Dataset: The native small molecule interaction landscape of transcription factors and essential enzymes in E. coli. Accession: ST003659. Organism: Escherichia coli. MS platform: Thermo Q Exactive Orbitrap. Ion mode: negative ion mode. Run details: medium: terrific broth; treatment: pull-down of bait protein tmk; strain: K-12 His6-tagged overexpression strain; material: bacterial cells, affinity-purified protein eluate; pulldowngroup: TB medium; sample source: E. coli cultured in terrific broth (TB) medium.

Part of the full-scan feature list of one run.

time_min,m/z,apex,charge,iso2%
0.95,173.044,5.0e5,-,-
0.95,235.082,4.9e5,-,-
0.95,205.071,4.8e5,-,-
0.95,281.124,4.1e5,-,-
0.95,279.108,3.4e5,-,-
0.95,314.905,3.4e5,-,-
0.95,175.060,3.4e5,-,-
0.95,131.034,3.2e5,-,-
0.95,251.113,3.2e5,-,-
0.95,249.097,3.2e5,-,-
0.95,138.889,3.2e5,-,-
0.95,159.065,3.0e5,-,-
0.95,105.000,2.9e5,-,-
0.95,187.060,2.8e5,-,-
0.95,127.039,2.6e5,-,-
0.95,217.071,2.6e5,-,-
0.95,165.018,2.6e5,-,-
0.95,171.029,2.5e5,-,-
0.95,239.032,2.5e5,-,-
0.95,189.076,2.4e5,-,-
0.95,124.075,2.4e5,-,-
0.95,133.049,2.3e5,-,-
0.95,239.113,2.3e5,-,-
0.95,219.087,2.2e5,-,-
0.95,245.066,2.1e5,-,-
0.95,323.134,2.0e5,-,-
0.95,156.102,2.0e5,-,-
0.95,198.076,2.0e5,-,-
0.95,293.124,1.8e5,-,-
0.95,405.153,1.8e5,-,-
0.95,138.018,1.8e5,-,-
0.95,313.069,1.7e5,-,-
0.95,139.998,1.7e5,-,-
0.95,117.054,1.7e5,-,-
0.95,353.145,1.7e5,-,-
0.95,170.045,1.7e5,-,-
0.95,309.119,1.6e5,-,-
0.95,216.087,1.6e5,-,-
0.95,204.062,1.6e5,-,-
0.95,157.049,1.5e5,-,-
0.95,341.145,1.5e5,-,-
0.95,184.060,1.5e5,-,-
0.95,229.071,1.5e5,-,-
0.95,277.093,1.5e5,-,-
0.95,124.003,1.4e5,-,-
0.95,331.116,1.4e5,-,-
0.95,247.082,1.4e5,-,-
0.95,325.150,1.4e5,-,-
0.95,259.082,1.4e5,-,-
0.95,125.023,1.4e5,-,-
0.95,157.013,1.3e5,-,-
0.95,128.034,1.3e5,-,-
0.95,269.078,1.3e5,-,-
0.97,233.102,2.9e6,1,-
0.97,214.108,1.5e6,1,-
0.97,126.904,9.1e5,-,-
0.97,154.927,7.4e5,-,-
0.97,171.065,6.1e5,-,-
0.97,216.928,4.7e5,-,-
0.97,187.097,4.6e5,-,-
0.97,381.119,2.9e5,-,-
0.97,277.059,2.5e5,-,-
0.97,127.075,2.5e5,-,-
0.97,173.081,2.5e5,-,-
0.97,110.035,2.3e5,-,-
0.97,227.092,2.2e5,-,-
0.97,126.018,2.2e5,-,-
0.97,198.917,2.1e5,-,-
0.97,295.139,1.9e5,-,-
0.97,201.076,1.8e5,-,-
0.97,369.176,1.7e5,-,-
0.97,230.103,1.3e5,-,-
0.99,144.963,4.0e6,-,-
0.99,253.071,6.4e5,-,-
0.99,118.950,5.4e5,-,-
0.99,152.034,5.2e5,-,-
0.99,231.087,3.7e5,-,-
0.99,168.029,3.5e5,-,-
0.99,241.082,2.9e5,-,-
0.99,151.039,2.7e5,-,-
0.99,224.803,2.2e5,-,-
0.99,131.070,2.2e5,-,-
0.99,203.092,1.9e5,-,-
0.99,164.955,1.8e5,-,-
0.99,115.919,1.7e5,-,-
0.99,289.129,1.7e5,-,-
0.99,221.102,1.7e5,-,-
0.99,245.102,1.6e5,-,-
0.99,111.007,1.5e5,-,-
0.99,226.801,1.5e5,-,-
0.99,275.113,1.4e5,-,-
0.99,243.123,1.4e5,-,-
1.01,170.081,1.6e6,1,-
1.01,123.901,1.4e6,-,-
1.01,121.028,8.2e5,1,-
1.01,183.950,6.9e5,-,-
1.01,126.091,6.6e5,-,-
1.01,277.129,6.4e5,-,-
1.01,245.925,5.6e5,-,-
1.01,125.899,5.5e5,-,-
1.01,223.942,4.6e5,-,-
1.01,228.123,4.2e5,-,-
1.01,270.931,3.7e5,-,-
1.01,311.897,3.7e5,-,-
1.01,215.092,3.4e5,-,-
1.01,259.118,2.8e5,-,-
1.01,220.918,2.7e5,-,-
1.01,186.938,2.6e5,-,-
1.01,116.906,2.4e5,-,-
1.01,136.961,2.2e5,-,-
1.01,127.896,2.1e5,-,-
1.01,246.898,2.1e5,-,-
1.01,223.798,2.0e5,-,-
1.01,243.160,1.8e5,-,-
1.01,125.034,1.7e5,-,-
1.01,335.171,1.7e5,-,-
1.01,221.800,1.7e5,-,-
1.01,253.082,1.6e5,-,-
1.01,165.055,1.4e5,-,-
1.01,261.134,1.4e5,-,-
1.01,317.160,1.4e5,-,-
1.01,248.973,1.3e5,-,-
1.03,286.890,3.5e5,-,-
1.03,224.915,3.3e5,-,-
1.03,264.908,2.9e5,-,-
1.03,242.176,2.9e5,-,-
1.03,118.903,2.8e5,-,-
1.03,458.826,2.7e5,-,-
1.03,352.862,2.6e5,-,-
1.03,310.924,2.6e5,-,-
1.03,376.895,2.1e5,-,-
1.03,351.889,2.1e5,-,-
1.03,192.077,1.8e5,-,-
1.03,289.915,1.6e5,-,-
1.03,198.936,1.5e5,-,-
1.03,498.818,1.5e5,-,-
1.03,162.893,1.4e5,-,-
1.03,226.931,1.3e5,-,-
1.05,135.044,1.0e7,1,-
1.05,184.097,1.1e6,1,-
1.05,469.171,4.8e5,1,-
1.05,140.107,3.2e5,-,-
1.05,250.108,2.7e5,-,-
1.05,225.007,2.1e5,-,-
1.05,395.879,1.9e5,-,-
1.05,212.000,1.8e5,-,-
1.05,489.140,1.8e5,-,-
1.05,523.825,1.6e5,-,-
1.05,329.907,1.6e5,-,-
1.05,501.843,1.3e5,-,-
1.07,252.965,4.1e6,-,-
1.07,212.972,2.8e6,-,-
1.07,143.106,1.3e6,-,-
1.07,423.928,1.1e6,-,-
1.07,107.007,1.0e6,-,-
1.07,277.972,1.0e6,-,-
1.07,383.936,8.8e5,-,-
1.07,317.964,8.3e5,-,-
1.07,280.960,5.7e5,-,-
1.07,320.952,4.3e5,-,-
1.07,167.019,4.0e5,-,-
1.07,182.988,3.7e5,-,-
1.07,488.927,2.6e5,-,-
1.07,169.032,2.3e5,-,-
1.07,988.645,2.2e5,-,-
1.07,448.935,2.2e5,-,-
1.07,382.963,1.9e5,-,-
1.07,283.118,1.9e5,-,-
1.07,283.949,1.7e5,-,-
1.07,449.202,1.6e5,-,-
1.07,342.971,1.4e5,-,-
1.09,187.966,5.6e6,-,-
1.09,358.929,3.7e6,-,-
1.09,253.938,3.6e6,-,-
1.09,318.937,3.6e6,-,-
1.09,424.901,2.7e6,-,-
1.09,464.894,2.0e6,-,-
1.09,255.953,1.9e6,-,-
1.09,530.865,1.6e6,-,-
1.09,321.925,1.6e6,-,-
1.09,361.918,1.6e6,-,-
1.09,215.961,1.3e6,-,-
1.09,717.788,1.2e6,-,-
1.09,570.858,1.1e6,-,-
1.09,636.830,9.3e5,-,-
1.09,171.138,8.7e5,1,-
1.09,426.917,6.8e5,-,-
1.09,398.922,6.7e5,-,-
1.09,489.900,6.6e5,-,-
1.09,533.854,6.6e5,-,-
1.09,676.822,6.1e5,-,-
1.09,147.973,5.8e5,-,-
1.09,995.687,5.6e5,-,-
1.09,168.972,5.5e5,-,-
1.09,292.958,5.2e5,-,-
1.09,386.924,5.0e5,-,-
1.09,229.976,5.0e5,-,-
1.09,742.795,5.0e5,-,-
1.09,573.847,4.9e5,-,-
1.09,269.969,4.9e5,-,-
